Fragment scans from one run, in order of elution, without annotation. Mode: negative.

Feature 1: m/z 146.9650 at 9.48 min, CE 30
61.9872 100
146.9649 2

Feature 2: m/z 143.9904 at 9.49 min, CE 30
61.9872 100
62.0202 3
71.0127 10
72.0162 7
74.0237 4
101.0599 4
121.1017 4
125.9904 9
127.0944 2
141.9853 5

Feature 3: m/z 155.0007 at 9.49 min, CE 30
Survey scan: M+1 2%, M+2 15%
59.0127 100

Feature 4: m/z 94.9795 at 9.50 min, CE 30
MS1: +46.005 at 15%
76.9689 100
94.9795 43

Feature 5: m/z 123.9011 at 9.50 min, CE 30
79.9562 5
94.0287 1
123.9010 100

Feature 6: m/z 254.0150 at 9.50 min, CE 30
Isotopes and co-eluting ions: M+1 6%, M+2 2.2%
61.9872 100

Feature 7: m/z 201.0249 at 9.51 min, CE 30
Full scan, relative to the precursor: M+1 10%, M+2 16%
59.0127 100
157.0348 13
201.0250 30

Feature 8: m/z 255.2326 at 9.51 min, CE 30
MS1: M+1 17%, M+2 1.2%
61.9872 7
154.9465 4
172.9571 4
194.9393 1
236.9374 1
255.2327 100

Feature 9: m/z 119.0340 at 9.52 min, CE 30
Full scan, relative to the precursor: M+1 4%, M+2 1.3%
61.9872 100
69.8990 14
93.0335 16
94.0288 35

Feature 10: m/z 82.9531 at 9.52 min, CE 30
55.0178 1
66.9582 4
82.9531 100

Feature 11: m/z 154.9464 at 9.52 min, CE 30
58.9835 2
59.0128 100
154.9465 29

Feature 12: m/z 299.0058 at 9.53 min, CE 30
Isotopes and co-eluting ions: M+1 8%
59.0127 20
174.9916 14
217.0025 100

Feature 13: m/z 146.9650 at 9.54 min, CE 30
61.9872 100
146.9650 2

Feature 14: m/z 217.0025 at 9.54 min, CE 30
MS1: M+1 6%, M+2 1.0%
59.0127 100
173.0124 4
174.9917 43
217.0025 37

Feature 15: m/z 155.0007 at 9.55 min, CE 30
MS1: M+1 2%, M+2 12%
59.0127 100
136.9357 2

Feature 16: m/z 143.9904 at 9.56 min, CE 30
53.0021 3
59.0126 3
61.9872 100
71.0128 13
72.0161 7
74.0236 3
85.8834 4
113.9901 4
115.0028 3
125.9905 13

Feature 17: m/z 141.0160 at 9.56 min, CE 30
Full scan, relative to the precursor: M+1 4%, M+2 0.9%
59.0127 100

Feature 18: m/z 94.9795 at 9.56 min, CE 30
76.9689 100
94.9795 43

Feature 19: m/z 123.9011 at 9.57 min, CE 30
79.9563 3
123.9011 100

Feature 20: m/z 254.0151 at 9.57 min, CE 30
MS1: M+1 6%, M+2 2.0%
61.9872 100

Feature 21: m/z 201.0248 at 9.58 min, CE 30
59.0128 100
157.0348 13
201.0249 29

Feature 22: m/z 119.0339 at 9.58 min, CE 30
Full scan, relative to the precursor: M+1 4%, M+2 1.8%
61.9871 100
79.9563 28
94.0287 37
110.1465 19

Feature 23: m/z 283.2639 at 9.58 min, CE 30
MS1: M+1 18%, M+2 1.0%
59.0127 2
201.0248 8
283.2641 100

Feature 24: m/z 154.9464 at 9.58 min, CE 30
59.0127 100
154.9465 32

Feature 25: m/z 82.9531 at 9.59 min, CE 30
66.9581 4
82.9531 100

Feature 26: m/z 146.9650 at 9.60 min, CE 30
61.9872 100
146.9651 2

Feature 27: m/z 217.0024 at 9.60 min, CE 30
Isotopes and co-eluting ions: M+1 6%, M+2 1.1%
59.0127 100
173.0125 4
174.9917 47
217.0026 40

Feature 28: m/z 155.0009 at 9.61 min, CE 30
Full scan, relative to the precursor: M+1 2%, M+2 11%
59.0128 100
136.9358 2

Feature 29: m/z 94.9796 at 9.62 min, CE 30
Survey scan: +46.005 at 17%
76.9690 100
94.9796 44

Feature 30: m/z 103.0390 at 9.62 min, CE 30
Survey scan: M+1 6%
57.0335 8
59.0127 100
73.0284 3
103.0390 34

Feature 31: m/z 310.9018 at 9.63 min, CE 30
232.9245 4
274.8809 100
292.8914 60

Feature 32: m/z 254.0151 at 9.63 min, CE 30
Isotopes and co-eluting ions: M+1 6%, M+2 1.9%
61.9872 100

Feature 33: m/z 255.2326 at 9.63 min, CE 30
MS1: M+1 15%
61.9872 8
154.9465 4
172.9571 4
194.9390 1
236.9378 1
255.2327 100

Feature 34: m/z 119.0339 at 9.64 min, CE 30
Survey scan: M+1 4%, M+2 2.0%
61.9872 100
62.6124 21
69.4323 20
74.2542 22
79.9561 29
82.4667 19
85.8235 22
94.0287 55
100.6107 18
117.2677 20

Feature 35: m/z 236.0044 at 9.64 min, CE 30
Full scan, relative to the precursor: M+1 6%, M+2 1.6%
59.0127 8
61.9872 100
142.9976 6

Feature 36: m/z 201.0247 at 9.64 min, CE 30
59.0128 100
157.0347 12
201.0248 29

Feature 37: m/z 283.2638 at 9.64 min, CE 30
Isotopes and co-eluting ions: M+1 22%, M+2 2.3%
59.0128 2
201.0248 5
283.2640 100

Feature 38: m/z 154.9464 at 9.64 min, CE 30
59.0127 100
136.9358 2
154.9465 35

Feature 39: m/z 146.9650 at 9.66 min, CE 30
61.9873 100

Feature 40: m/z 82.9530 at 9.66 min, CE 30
66.9581 4
82.9531 100

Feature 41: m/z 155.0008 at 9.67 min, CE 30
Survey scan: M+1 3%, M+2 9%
59.0127 100
136.9358 2

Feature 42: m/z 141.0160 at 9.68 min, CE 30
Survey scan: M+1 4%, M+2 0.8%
59.0128 100

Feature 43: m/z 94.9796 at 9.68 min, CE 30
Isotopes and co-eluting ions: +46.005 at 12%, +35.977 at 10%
76.9689 100
94.9796 39

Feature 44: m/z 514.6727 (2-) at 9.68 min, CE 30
78.9580 100
134.0462 34
272.9570 8
315.0231 10
346.0555 8
357.0889 9
408.0114 12
603.3236 10
683.2901 15
950.3871 8

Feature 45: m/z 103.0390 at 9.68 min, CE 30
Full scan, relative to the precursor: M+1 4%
57.0334 10
59.0127 100
73.0284 2
103.0391 34

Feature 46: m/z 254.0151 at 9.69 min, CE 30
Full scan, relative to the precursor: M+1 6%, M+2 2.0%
61.9873 100

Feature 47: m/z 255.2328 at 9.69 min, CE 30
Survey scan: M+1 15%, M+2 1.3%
61.9872 10
154.9465 4
172.9571 4
236.9380 1
255.2328 100

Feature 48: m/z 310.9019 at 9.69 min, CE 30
232.9243 3
274.8808 100
292.8913 56

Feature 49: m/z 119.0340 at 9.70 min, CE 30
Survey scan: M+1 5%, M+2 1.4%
61.9872 100
79.9562 40
85.8804 38
93.0337 35
94.0288 71

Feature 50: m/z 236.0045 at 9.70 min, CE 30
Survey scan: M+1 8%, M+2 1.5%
59.0127 5
61.9872 100
142.9977 6

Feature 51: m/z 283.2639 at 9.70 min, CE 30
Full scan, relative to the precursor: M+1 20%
59.0127 1
201.0249 4
283.2640 100

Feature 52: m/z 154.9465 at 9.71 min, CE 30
58.9834 2
59.0128 100
136.9359 2
154.9465 33

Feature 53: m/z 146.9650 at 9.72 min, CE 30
61.9872 100
146.9651 2

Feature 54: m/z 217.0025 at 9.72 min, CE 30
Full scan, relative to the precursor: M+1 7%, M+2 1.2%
58.9834 2
59.0127 100
173.0124 3
174.9917 47
217.0025 41

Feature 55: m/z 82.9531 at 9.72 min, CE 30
55.0178 1
66.9581 4
82.9531 100

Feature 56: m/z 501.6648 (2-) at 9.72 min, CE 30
78.9580 100
134.0463 35
315.0230 8
339.0782 8
346.0555 9
357.0891 7
408.0116 12
577.3085 9
657.2748 12
924.3715 7

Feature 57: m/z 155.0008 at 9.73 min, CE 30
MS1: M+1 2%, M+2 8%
59.0128 100
136.9359 2

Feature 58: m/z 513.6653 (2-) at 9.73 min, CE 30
78.9580 100
134.0462 32
315.0229 8
339.0781 8
346.0554 8
357.0887 8
408.0114 12
601.3082 10
681.2747 13
686.1421 9

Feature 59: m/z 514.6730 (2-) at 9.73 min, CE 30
78.9580 100
134.0462 35
211.0009 8
315.0230 8
339.0778 8
346.0553 9
357.0886 7
408.0114 11
603.3235 9
683.2896 11

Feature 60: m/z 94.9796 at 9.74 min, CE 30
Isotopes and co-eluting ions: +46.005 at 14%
76.9689 100
94.9796 37

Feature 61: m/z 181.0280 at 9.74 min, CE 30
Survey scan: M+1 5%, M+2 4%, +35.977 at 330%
151.0174 100
181.0281 35

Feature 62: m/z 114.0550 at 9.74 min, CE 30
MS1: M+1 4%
66.0338 1
86.0236 1
114.0550 100

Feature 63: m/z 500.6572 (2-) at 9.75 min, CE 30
78.9580 100
134.0462 35
272.9568 8
315.0229 9
339.0783 8
346.0555 7
357.0889 9
408.0114 12
575.2929 9
655.2589 12

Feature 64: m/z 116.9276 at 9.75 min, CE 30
73.0283 1
99.9247 10
116.9276 100

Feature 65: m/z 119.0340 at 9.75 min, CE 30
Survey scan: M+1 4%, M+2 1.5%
61.9872 100
93.0337 31
94.0286 65
102.9322 30

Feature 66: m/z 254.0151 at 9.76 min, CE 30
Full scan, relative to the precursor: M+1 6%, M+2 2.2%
61.9873 100

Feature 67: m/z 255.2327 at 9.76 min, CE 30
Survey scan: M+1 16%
61.9873 14
62.9843 1
154.9466 3
172.9571 3
255.2328 100

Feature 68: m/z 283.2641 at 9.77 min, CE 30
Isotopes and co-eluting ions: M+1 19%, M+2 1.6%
59.0128 1
201.0249 3
283.2641 100

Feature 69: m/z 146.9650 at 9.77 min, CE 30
57.9746 2
61.9873 100

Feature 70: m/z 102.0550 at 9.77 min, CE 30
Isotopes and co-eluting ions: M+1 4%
59.0127 2
61.9873 1
102.0550 100

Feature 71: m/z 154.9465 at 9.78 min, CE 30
59.0127 100
136.9359 2
154.9466 31

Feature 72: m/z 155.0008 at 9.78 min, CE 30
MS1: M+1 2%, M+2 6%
59.0127 100
136.9358 2

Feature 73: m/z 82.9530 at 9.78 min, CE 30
55.0178 1
66.9581 4
82.9531 100

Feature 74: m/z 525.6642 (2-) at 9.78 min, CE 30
78.9580 100
134.0463 15
339.0780 5
346.0554 4
357.0890 4
408.0115 6
686.1414 4
705.2739 5
708.1238 31
709.1265 4

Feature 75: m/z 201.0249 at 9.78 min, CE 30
59.0127 100
157.0348 11
159.0141 3
201.0249 31

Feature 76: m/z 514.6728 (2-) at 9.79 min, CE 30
78.9579 100
134.0462 33
272.9570 8
346.0556 8
357.0888 8
408.0114 11
603.3235 9
683.2896 13
686.1413 8
950.3860 8

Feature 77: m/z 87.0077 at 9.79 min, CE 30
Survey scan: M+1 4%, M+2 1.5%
58.0050 1
59.0128 5
72.9921 7
84.9920 1
87.0077 100

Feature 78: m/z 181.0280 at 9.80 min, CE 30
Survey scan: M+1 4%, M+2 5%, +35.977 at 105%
151.0174 100
181.0281 35

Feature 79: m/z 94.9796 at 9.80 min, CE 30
76.9691 100
94.9797 38

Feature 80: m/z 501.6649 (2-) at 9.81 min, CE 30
78.9580 100
134.0462 37
211.0007 7
272.9572 8
315.0231 8
346.0555 8
357.0889 7
408.0115 12
577.3080 8
657.2744 12

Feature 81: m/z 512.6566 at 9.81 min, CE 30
78.9580 100
96.9686 3
134.0462 17
158.9246 3
211.0009 3
272.9571 2
339.0777 4
346.0558 2
357.0892 3
408.0109 3

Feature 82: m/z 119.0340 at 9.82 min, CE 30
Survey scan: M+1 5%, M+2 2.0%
60.0884 85
61.9873 100
79.9563 88
81.0809 97

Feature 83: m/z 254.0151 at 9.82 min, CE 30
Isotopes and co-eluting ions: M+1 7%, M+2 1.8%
61.9873 100

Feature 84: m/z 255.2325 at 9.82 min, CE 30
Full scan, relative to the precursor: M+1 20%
61.9872 7
154.9464 2
172.9571 2
255.2328 100

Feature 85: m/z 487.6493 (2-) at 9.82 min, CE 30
78.9580 100
134.0463 35
211.0008 8
315.0231 8
339.0782 7
346.0557 8
357.0889 7
408.0116 12
549.2775 9
629.2433 11

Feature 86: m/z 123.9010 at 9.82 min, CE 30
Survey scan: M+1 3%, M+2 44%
79.9564 2
123.9011 100

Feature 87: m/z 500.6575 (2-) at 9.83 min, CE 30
78.9579 100
134.0462 36
315.0229 9
339.0781 8
346.0553 8
357.0887 8
408.0114 12
575.2926 9
655.2590 13
686.1420 8

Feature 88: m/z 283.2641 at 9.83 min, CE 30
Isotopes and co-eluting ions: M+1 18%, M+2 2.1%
59.0127 1
201.0249 2
283.2641 100

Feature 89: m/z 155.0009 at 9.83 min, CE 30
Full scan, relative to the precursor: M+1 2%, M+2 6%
59.0127 100
136.9357 2

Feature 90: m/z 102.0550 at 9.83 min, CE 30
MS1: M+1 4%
101.9884 1
102.0550 100
102.1196 1
102.1236 1

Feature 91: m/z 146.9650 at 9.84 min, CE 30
57.9746 6
61.9872 100
146.9650 2

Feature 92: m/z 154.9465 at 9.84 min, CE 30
59.0128 100
154.9465 25

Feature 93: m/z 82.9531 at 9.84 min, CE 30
66.9581 3
82.9531 100

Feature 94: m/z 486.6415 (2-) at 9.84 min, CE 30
78.9580 100
134.0462 35
272.9570 7
315.0230 10
339.0783 8
346.0557 8
357.0890 8
408.0114 11
547.2614 9
627.2278 11

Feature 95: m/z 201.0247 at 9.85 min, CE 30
59.0127 100
157.0349 12
159.0142 3
201.0250 29

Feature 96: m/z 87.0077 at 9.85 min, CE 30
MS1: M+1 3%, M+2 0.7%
58.0050 1
59.0127 5
72.9920 8
84.9921 1
87.0077 100

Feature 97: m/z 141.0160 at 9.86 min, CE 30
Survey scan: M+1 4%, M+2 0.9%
58.9833 2
59.0127 100

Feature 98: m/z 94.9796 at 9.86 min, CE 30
76.9689 100
94.9796 33

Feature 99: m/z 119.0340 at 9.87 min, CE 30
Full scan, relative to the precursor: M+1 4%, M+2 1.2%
61.9872 100
81.7714 67
81.8518 55
85.2973 55
93.8036 72
94.0290 97
97.9127 63

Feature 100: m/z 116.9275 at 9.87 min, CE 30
59.0127 1
99.9248 10
116.9277 100

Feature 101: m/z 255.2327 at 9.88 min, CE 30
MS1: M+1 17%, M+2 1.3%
61.9872 3
154.9465 3
172.9570 3
255.2327 100

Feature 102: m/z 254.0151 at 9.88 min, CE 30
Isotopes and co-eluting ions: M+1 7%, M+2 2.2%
61.9872 100

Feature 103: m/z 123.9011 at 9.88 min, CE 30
79.9563 7
123.9011 100

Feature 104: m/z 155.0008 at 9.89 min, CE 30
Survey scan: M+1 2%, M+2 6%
58.9834 2
59.0127 100
136.9358 2

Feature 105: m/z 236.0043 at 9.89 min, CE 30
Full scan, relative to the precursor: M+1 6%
59.0127 4
61.9872 100
142.9977 5

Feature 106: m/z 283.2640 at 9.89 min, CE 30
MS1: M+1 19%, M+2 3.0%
59.0127 1
201.0250 2
283.2640 100

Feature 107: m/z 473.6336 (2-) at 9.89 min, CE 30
78.9580 100
134.0463 36
211.0007 8
272.9569 7
315.0228 9
346.0554 8
357.0886 7
408.0115 10
521.2456 8
601.2120 12

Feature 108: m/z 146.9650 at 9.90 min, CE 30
57.9745 3
61.9557 2
61.9872 100

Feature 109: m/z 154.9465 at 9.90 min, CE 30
59.0128 100
136.9358 2
154.9465 29

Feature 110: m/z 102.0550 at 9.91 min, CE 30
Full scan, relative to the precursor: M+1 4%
59.0127 2
61.9872 1
102.0550 100

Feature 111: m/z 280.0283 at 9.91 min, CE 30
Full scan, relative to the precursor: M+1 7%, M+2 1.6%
75.0077 4
177.0397 9
195.0504 100

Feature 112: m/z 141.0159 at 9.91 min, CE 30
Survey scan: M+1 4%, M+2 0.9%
59.0127 100

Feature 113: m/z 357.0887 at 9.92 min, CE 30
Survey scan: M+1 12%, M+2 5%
78.9580 100
96.9686 24
357.0890 62

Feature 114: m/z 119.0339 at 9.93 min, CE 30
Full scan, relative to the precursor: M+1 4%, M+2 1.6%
61.9872 59
77.0386 71
79.9562 53
83.0488 50
89.9663 54
94.0289 100

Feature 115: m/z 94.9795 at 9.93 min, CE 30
76.9689 100
94.9795 35

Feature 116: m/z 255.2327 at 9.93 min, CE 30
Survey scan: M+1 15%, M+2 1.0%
61.9873 3
154.9465 3
172.9571 3
212.0824 1
236.9370 1
255.2327 100

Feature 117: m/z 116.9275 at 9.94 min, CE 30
99.9247 10
116.9275 100

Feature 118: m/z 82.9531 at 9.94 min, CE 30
66.9581 4
82.9531 100

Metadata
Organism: Mus musculus
Instrument: Thermo Q Exactive HF-X Orbitrap
Treatment: fasting 18 h
Extract: acetonitrile/methanol/water 4/4/2
Material: Liver
Method: HILIC negative mode
Genotype: hepatic Pptc7 knockout
Dataset: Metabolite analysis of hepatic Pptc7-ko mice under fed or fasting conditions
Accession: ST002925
